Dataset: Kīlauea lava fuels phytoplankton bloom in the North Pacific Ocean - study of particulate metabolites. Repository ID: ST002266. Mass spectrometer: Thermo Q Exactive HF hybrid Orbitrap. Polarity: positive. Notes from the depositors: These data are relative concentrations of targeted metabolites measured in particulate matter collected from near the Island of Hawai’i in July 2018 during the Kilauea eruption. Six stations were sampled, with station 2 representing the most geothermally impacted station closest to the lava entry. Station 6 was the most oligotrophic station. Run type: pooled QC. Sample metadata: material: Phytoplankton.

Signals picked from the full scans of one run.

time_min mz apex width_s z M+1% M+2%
7.24 212.1645 3.1e5 3 1 15 -
7.24 188.5634 2.8e5 5 - - -
7.24 155.9907 1.2e5 414 - - -
7.24 102.0916 8.3e4 3 - - -
7.24 217.1434 5.1e4 3 - - -
7.24 184.1696 4.2e4 2 - - -
7.25 230.1751 2.1e5 3 1 12 -
7.25 102.0260 5.7e4 9 - - -
7.25 101.7687 3.3e4 9 - - -
7.25 320.0570 3.2e4 19 - - -
7.25 158.1539 1.4e5 32 - - -
7.25 337.1432 4.1e4 3 - - -
7.26 141.9835 5.9e4 22 - - -
7.26 153.1273 3.7e4 5 - - -
7.26 209.0596 3.3e4 2 - - -
7.26 348.9325 3.3e4 11 - - -
7.26 209.0766 7.6e4 5 - - -
7.26 169.0086 6.2e4 3 - - -
7.27 188.5633 2.6e5 4 - - -
7.27 99.0140 3.5e4 4 - - -
7.27 131.0350 3.3e4 20 - - -
7.28 181.0477 1.2e5 23 - - -
7.29 95.0496 3.2e5 4 - - -
7.29 112.0374 3.5e4 23 - - -
7.29 111.0206 5.7e5 3 - - -
7.30 156.9906 2.5e5 6 - - -
7.30 102.0917 6.8e4 8 - - -
7.30 197.0200 4.5e4 4 - - -
7.32 123.0458 2.2e5 10 - - -
7.32 209.0765 7.2e4 1 - - -
7.32 646.4008 3.8e4 3 - - -
7.32 260.1133 1.4e5 46 - - -
7.33 218.1570 6.2e4 9 - - -
7.33 169.0087 5.9e4 7 - - -
7.35 99.0140 4.1e4 6 - - -
7.35 95.0496 3.3e5 4 - - -
7.35 94.5464 1.3e5 5 - - -
7.35 295.1503 8.4e4 35 - - -
7.35 342.2638 7.8e4 3 - - -
7.36 98.9951 9.1e4 375 - - -
7.36 138.9954 1.3e5 437 - - -
7.36 197.0200 5.0e4 3 - - -
7.36 123.5474 4.0e4 8 - - -
7.37 156.9906 2.4e5 2 - - -
7.37 209.0766 8.7e4 4 - - -
7.37 223.0635 8.7e4 3 - - -
7.37 167.5484 8.2e4 4 - - -
7.37 222.6026 4.9e4 4 - - -
7.38 356.2793 3.3e4 3 - - -
7.39 111.0205 5.6e5 1 - - -
7.39 199.0294 4.1e5 350 - - -
7.39 209.0766 7.8e4 4 - - -
7.41 216.1958 2.0e5 3 1 14 -
7.41 198.1852 6.3e4 4 - - -
7.41 197.0201 5.5e4 6 - - -
7.41 95.0496 2.8e5 2 - - -
7.42 94.5461 1.5e5 8 - - -
7.42 102.0917 7.7e4 5 - - -
7.42 112.5196 3.6e4 8 - - -
7.42 466.2285 3.7e4 4 - - -
7.43 156.9906 2.5e5 4 - - -
7.43 181.0477 1.1e5 7 - - -
7.43 218.1571 5.2e4 5 - - -
7.44 167.1430 3.6e4 3 - - -
7.44 220.0788 1.0e5 23 - - -
7.44 155.9873 4.5e4 107 - - -
7.44 185.1536 4.4e4 3 - - -
7.45 120.0238 7.9e4 26 - - -
7.45 102.0423 6.6e4 10 - - -
7.46 111.0205 5.8e5 6 - - -
7.46 169.0087 7.1e4 27 - - -
7.47 95.0496 3.1e5 6 - - -
7.47 102.0257 6.1e4 13 - - -
7.47 122.5364 3.1e4 7 - - -
7.47 156.9906 2.3e5 3 - - -
7.47 188.5634 2.2e5 5 - - -
7.47 300.1057 4.4e4 24 - - -
7.48 199.5656 8.0e4 32 - - -
7.49 94.5461 1.5e5 8 - - -
7.49 102.0917 6.5e4 3 - - -
7.50 111.0205 5.6e5 2 - - -
7.50 131.0350 3.2e4 13 - - -
7.52 149.0233 2.6e5 60 - - -
7.52 102.0431 3.5e4 5 - - -
7.53 222.6008 6.0e4 10 - - -
7.54 156.9906 2.3e5 2 - - -
7.54 286.1568 6.2e4 3 1 32 -
7.55 166.0645 1.2e5 307 - - -
7.55 102.0917 7.5e4 6 - - -
7.55 166.9908 5.9e4 261 - - -
7.56 262.0495 3.8e4 19 - - -
7.56 111.0205 5.9e5 5 - - -
7.56 188.5634 3.2e5 2 - - -
7.56 181.0477 1.3e5 9 - - -
7.56 197.0201 4.7e4 6 - - -
7.56 99.0140 3.4e4 3 - - -
7.57 111.5411 3.3e5 275 - - -
7.57 180.0729 1.5e5 24 2 19 -
7.57 274.9931 9.5e4 307 - - -
7.57 380.0951 7.4e4 16 - - -
7.57 214.0639 3.8e4 25 - - -
7.57 140.1434 3.5e4 13 - - -
7.57 320.0570 3.3e4 32 - - -
7.58 94.5467 1.2e5 6 - - -
7.58 293.9993 6.8e4 20 - - -
7.58 187.1263 3.5e4 21 - - -
7.58 213.2833 3.3e4 7 - - -
7.58 102.3007 3.2e4 10 - - -
7.58 156.9906 2.3e5 4 - - -
7.58 167.5484 1.1e5 6 2 19 -
7.58 190.0582 5.2e4 4 - - -
7.58 101.7687 3.6e4 7 - - -
7.58 214.9003 3.4e4 6 - - -
7.58 142.9963 3.2e4 19 - - -
7.59 209.0767 1.1e5 9 - - -
7.59 188.5634 3.3e5 8 - - -
7.59 141.9835 5.7e4 14 - - -
7.59 209.5729 3.6e4 18 - - -
7.60 484.2695 8.3e4 3 1 37 -
7.60 202.2165 7.5e4 25 - - -
7.60 222.6024 6.2e4 6 - - -
7.60 90.5074 3.3e4 20 - - -
7.61 180.5437 3.6e4 32 - - -
7.61 95.0496 4.1e5 7 - - -
7.61 198.0172 3.7e4 46 - - -
7.62 111.0205 5.7e5 4 - - -
7.62 167.5484 1.1e5 3 - - -
7.62 165.0677 1.1e5 181 - - -
7.62 102.0916 7.6e4 3 - - -
7.62 165.0702 5.6e4 83 - - -
7.65 214.1801 1.9e5 8 - - -
7.65 103.9559 1.8e5 43 - - -
7.65 183.9885 5.7e4 70 - - -
7.66 164.0669 7.8e5 406 - - -
7.66 94.5460 1.6e5 10 - - -
7.66 167.5484 1.1e5 4 2 18 -
7.66 267.1591 7.7e4 3 - - -
7.66 197.0201 5.7e4 31 - - -
7.66 104.0090 5.1e4 256 - - -
7.67 95.0496 3.4e5 3 - - -
7.67 185.1148 4.0e4 15 - - -
7.67 102.3006 3.5e4 1 - - -
7.68 102.0423 6.7e4 11 - - -
7.68 197.1536 5.0e4 6 - - -
7.68 99.0140 3.2e4 3 - - -
7.68 247.2461 3.7e5 21 - - -
7.68 102.0258 5.1e4 13 - - -
7.70 111.5222 5.5e4 10 - - -
7.70 101.7687 3.8e4 7 - - -
7.70 198.0172 3.6e4 4 - - -
7.70 102.3008 3.6e4 5 - - -
7.70 213.2833 3.2e4 6 - - -
7.70 119.0854 3.1e4 4 - - -
7.71 123.0405 7.8e5 4 - - -
7.71 111.0205 5.6e5 6 - - -
7.71 169.0170 4.4e4 127 - - -
7.71 157.9873 3.6e4 9 - - -
7.73 123.0405 7.7e5 4 - - -
7.73 95.0496 3.4e5 2 - - -
7.74 146.0386 1.3e5 420 - - -
7.74 102.0423 5.6e4 10 - - -
7.74 222.6029 5.3e4 5 - - -
7.74 156.9906 2.5e5 8 - - -
7.74 158.9811 2.1e5 640 - - -
7.75 209.0767 1.1e5 8 - - -
7.75 218.1571 5.6e4 29 - - -
7.76 188.5634 3.3e5 11 2 11 -
7.76 274.0895 6.6e4 6 2 31 -
7.76 99.0140 4.2e4 4 - - -
7.76 167.5483 1.1e5 5 - - -
7.77 196.0479 3.7e5 22 2 16 -
7.77 209.0767 1.3e5 2 - - -
7.77 165.9829 9.2e4 528 - - -
7.77 345.0859 3.6e4 16 - - -
7.77 276.0147 5.3e4 11 - - -
7.78 173.9594 3.5e4 23 - - -
7.80 123.0405 7.6e5 28 - - -
7.80 172.0378 3.8e4 33 - - -
7.80 209.0767 8.9e4 9 - - -
7.81 156.9906 2.3e5 2 - - -
7.81 141.9835 6.2e4 19 - - -
7.82 290.2689 6.6e4 10 - - -
7.82 222.6012 6.4e4 6 - - -
7.83 111.0206 5.6e5 4 - - -
7.83 95.0443 2.0e5 169 - - -
7.83 192.0618 1.3e5 260 - - -
7.83 309.1308 6.8e4 3 - - -
7.84 304.1754 4.5e4 3 - - -
7.84 304.6903 3.5e4 19 - - -
7.85 168.0098 7.4e4 258 - - -
7.85 120.0238 5.6e4 21 - - -
7.85 111.5222 5.6e4 8 - - -
7.85 222.6027 5.3e4 2 - - -
7.86 224.0117 1.3e5 378 - - -
7.86 94.5459 1.3e5 3 - - -
7.86 221.1536 3.3e4 6 - - -
7.86 102.0917 7.5e4 15 - - -
7.88 95.0496 2.9e5 2 - - -
7.88 156.9906 2.3e5 5 - - -
7.88 111.0206 5.9e5 3 - - -
7.89 102.0424 5.0e4 11 - - -
7.89 212.9859 3.4e4 36 - - -
7.90 147.0077 3.4e4 59 - - -
7.90 265.1039 9.8e4 3 - - -
7.90 262.2377 8.3e4 12 - - -
7.91 156.9906 2.3e5 1 - - -
7.91 181.0477 1.2e5 14 - - -
7.91 244.2272 7.2e4 17 - - -
7.93 255.1591 6.7e5 3 1 16 -
7.93 111.0204 4.5e5 1 - - -
7.93 272.1856 2.6e5 3 - - -
7.93 195.1380 7.6e4 4 - - -
7.93 208.5965 3.8e4 3 - - -
7.93 143.5621 3.1e4 6 - - -
7.94 300.2170 7.9e4 4 - - -
7.94 102.0916 7.7e4 3 - - -
7.94 94.5462 1.5e5 9 - - -
7.94 273.1889 3.3e4 4 - - -
7.95 95.0496 2.8e5 5 - - -
7.95 348.2016 3.9e4 3 - - -
7.95 111.0205 5.3e5 4 - - -
7.95 125.0380 1.0e5 5 - - -
7.95 102.0422 5.6e4 5 - - -
7.95 209.1536 3.1e4 10 - - -
7.96 111.5222 5.9e4 12 - - -
7.96 245.1747 3.9e4 4 - - -
7.96 188.5634 2.4e5 4 - - -
7.96 198.1853 2.0e5 3 - - -
7.96 180.1746 1.0e5 2 - - -
7.96 209.0767 8.3e4 10 - - -
7.96 163.1481 4.9e4 3 - - -
7.96 181.1587 4.3e4 2 - - -
7.96 151.0052 4.2e4 6 - - -
7.96 112.0375 3.9e4 28 - - -
7.97 156.9906 2.3e5 4 - - -
7.97 289.2485 1.6e5 3 1 15 -
7.97 266.1727 1.4e5 3 1 17 -
7.97 222.6009 6.2e4 13 - - -
7.97 195.1016 4.9e4 23 - - -
7.98 188.5634 2.3e5 7 - - -
7.98 358.1748 5.2e4 3 - - -
7.99 111.0205 5.3e5 2 - - -
7.99 236.0855 3.5e4 3 - - -
7.99 173.9594 3.4e4 6 - - -
8.00 94.5461 1.5e5 4 - - -
8.00 231.1591 7.9e4 2 - - -
8.00 132.0353 5.5e4 39 - - -
8.00 102.0431 4.5e4 3 - - -
8.00 351.1591 4.2e4 2 - - -
8.01 102.0258 5.9e4 14 - - -
8.01 359.1811 3.1e4 4 - - -
8.02 232.1908 4.7e4 3 - - -
8.03 156.9907 2.1e5 3 - - -
8.03 200.9912 4.9e4 27 - - -
8.03 111.0206 5.2e5 3 - - -
8.03 311.1364 3.6e4 2 - - -
8.04 94.5461 1.4e5 4 - - -
8.05 179.1066 3.4e4 30 - - -
8.06 103.9559 1.8e5 28 - - -
8.07 111.0206 5.3e5 2 - - -
8.08 219.1871 3.6e4 2 - - -
8.08 94.5461 1.4e5 5 - - -
8.09 156.9906 2.2e5 2 - - -
8.09 95.0496 2.4e5 4 - - -
8.10 222.6017 5.7e4 5 - - -
8.11 188.5634 2.2e5 4 - - -
8.11 181.0477 1.4e5 22 - - -
8.11 131.0350 3.7e4 33 - - -
8.12 101.7687 3.8e4 5 - - -
8.12 102.3008 3.6e4 5 - - -
8.13 430.2831 3.8e4 4 - - -
8.13 111.0205 5.4e5 8 - - -
8.13 267.1955 3.3e4 5 - - -
8.15 99.0140 3.8e4 7 - - -
8.16 111.5222 6.0e4 11 - - -
8.16 295.2268 8.2e4 6 - - -
8.16 222.6026 4.2e4 1 - - -
8.17 94.5465 1.1e5 8 - - -
8.17 197.0201 5.1e4 5 - - -
8.18 102.0917 6.7e4 5 - - -
8.18 218.1571 3.9e4 33 - - -
8.18 95.0496 2.5e5 3 - - -
8.19 167.5484 6.6e4 6 - - -
8.19 313.2372 4.8e4 4 - - -
8.20 156.9906 2.3e5 4 - - -
8.20 331.2478 1.3e5 3 1 27 -
8.20 197.0200 5.4e4 1 - - -
8.20 199.1692 4.0e4 8 - - -
8.20 353.2297 3.9e4 3 - - -
8.20 119.0855 3.3e4 4 - - -
8.21 109.0420 8.9e4 209 - - -
8.21 340.0900 3.2e4 14 - - -
8.22 94.5463 1.3e5 3 - - -
8.22 181.0901 1.1e5 18 - - -
8.22 183.1394 1.3e5 21 - - -
8.22 285.1373 1.2e5 19 - - -
8.22 172.1151 5.4e4 18 - - -
8.23 111.0205 5.1e5 2 - - -
8.23 125.0380 1.0e5 77 - - -
8.23 197.0200 5.8e4 3 - - -
8.24 143.0108 2.8e5 419 - - -
8.24 188.5633 2.4e5 4 - - -
8.24 169.0088 7.6e4 33 - - -
8.24 102.0425 5.4e4 13 - - -
8.24 209.5730 3.3e4 14 - - -
8.24 111.0205 5.4e5 2 - - -
8.24 90.0089 3.2e4 13 - - -
8.25 223.1625 2.6e5 23 - - -
8.25 226.1994 4.7e4 21 - - -
8.26 102.0916 5.8e4 4 - - -
8.26 230.2478 4.1e4 11 - - -
8.26 197.0200 5.1e4 3 - - -
8.27 225.1961 3.2e5 20 - - -
8.27 95.0496 2.5e5 3 - - -
8.28 123.0405 6.8e5 136 - - -
8.28 94.5460 1.2e5 5 - - -
8.28 198.0172 4.0e4 39 - - -
8.28 167.9985 1.6e5 452 - - -
8.28 315.0963 3.3e4 19 - - -
8.29 189.0763 3.4e4 2 - - -
8.30 199.5656 3.2e4 10 - - -
8.30 188.5633 2.1e5 2 2 13 -
8.30 222.6006 6.1e4 10 - - -
8.31 116.0529 1.4e5 24 - - -
8.31 224.1658 3.8e4 20 - - -
8.31 156.9906 2.5e5 3 - - -
8.31 102.0257 5.9e4 14 - - -
8.32 102.0916 7.9e4 3 - - -
8.33 163.0012 3.1e4 17 - - -
8.34 184.1328 4.8e4 19 - - -
8.34 111.0205 5.5e5 3 - - -
8.35 222.6020 5.7e4 2 - - -
8.36 188.5634 2.2e5 3 - - -
8.36 94.5464 1.1e5 9 - - -
8.36 325.1254 3.6e4 22 - - -
8.36 183.1357 6.9e4 22 - - -
8.36 102.0430 5.0e4 2 - - -
8.36 122.5363 3.5e4 56 - - -
8.37 111.0206 5.5e5 3 - - -
8.37 209.0767 1.1e5 20 - - -
8.37 101.7687 4.0e4 6 - - -
8.37 167.5484 7.4e4 15 - - -
8.37 183.9884 5.0e4 7 - - -
8.37 102.3007 3.7e4 7 - - -
8.38 188.5634 2.6e5 13 - - -
8.38 120.0238 4.7e4 26 - - -
8.39 95.0496 2.5e5 6 - - -
8.40 156.9906 2.4e5 3 - - -
8.40 293.9303 3.5e4 16 - - -
8.40 181.0477 1.5e5 19 - - -
8.40 102.0917 7.7e4 4 - - -
8.41 111.0206 5.3e5 1 - - -
8.41 176.5537 3.3e4 35 - - -
8.41 95.0496 2.4e5 2 - - -
8.41 197.0202 5.5e4 8 - - -
8.41 268.1543 3.3e4 12 - - -
8.42 111.0205 5.6e5 2 - - -
8.42 190.9826 3.3e4 19 - - -
8.42 141.0221 3.8e4 20 - - -
8.43 102.0430 5.2e4 3 - - -
8.43 94.5461 1.3e5 10 - - -
8.43 222.6004 6.1e4 8 - - -
8.43 90.5074 4.1e4 28 - - -
8.44 110.5206 2.0e5 416 - - -
8.44 102.0917 6.9e4 6 - - -
8.44 102.0260 5.1e4 4 - - -
8.44 131.0351 3.3e4 10 - - -
8.45 102.0425 5.9e4 19 - - -
8.45 109.1016 5.8e4 8 - - -
8.45 541.7949 3.5e4 2 - - -
8.45 508.8280 3.3e4 12 - - -
8.46 229.1798 6.0e4 7 - - -
8.46 112.5197 3.1e4 9 - - -
8.46 250.1778 1.3e5 7 - - -
8.46 303.8838 1.1e5 15 - - -
8.47 211.1693 1.0e5 8 - - -
8.47 189.0651 3.2e4 2 - - -
8.47 119.0857 3.2e4 5 - - -
8.47 95.0496 2.3e5 4 - - -
8.47 156.9906 2.2e5 3 - - -
8.47 190.5406 3.7e4 8 - - -
8.48 273.2536 9.3e4 7 - - -
8.48 175.1482 7.3e4 7 - - -
8.48 95.0860 7.2e4 8 - - -
8.48 99.0140 3.7e4 11 - - -
8.48 193.1588 1.1e5 7 - - -
8.48 331.2479 4.6e4 2 - - -
8.48 313.2373 3.6e4 2 - - -
8.48 295.2269 3.3e4 2 - - -
8.49 265.1799 5.4e4 3 - - -
8.51 94.5464 1.3e5 3 - - -
8.51 198.0171 4.3e4 8 - - -
8.52 111.0206 5.5e5 7 - - -
8.52 156.9907 2.2e5 6 - - -
8.52 535.8387 4.3e4 3 - - -
8.52 99.0141 3.2e4 4 - - -
8.52 156.9840 6.6e5 663 - - -
8.52 269.2111 8.9e4 6 - - -
8.55 172.1696 2.4e5 3 1 13 -
8.55 95.0496 2.3e5 5 - - -
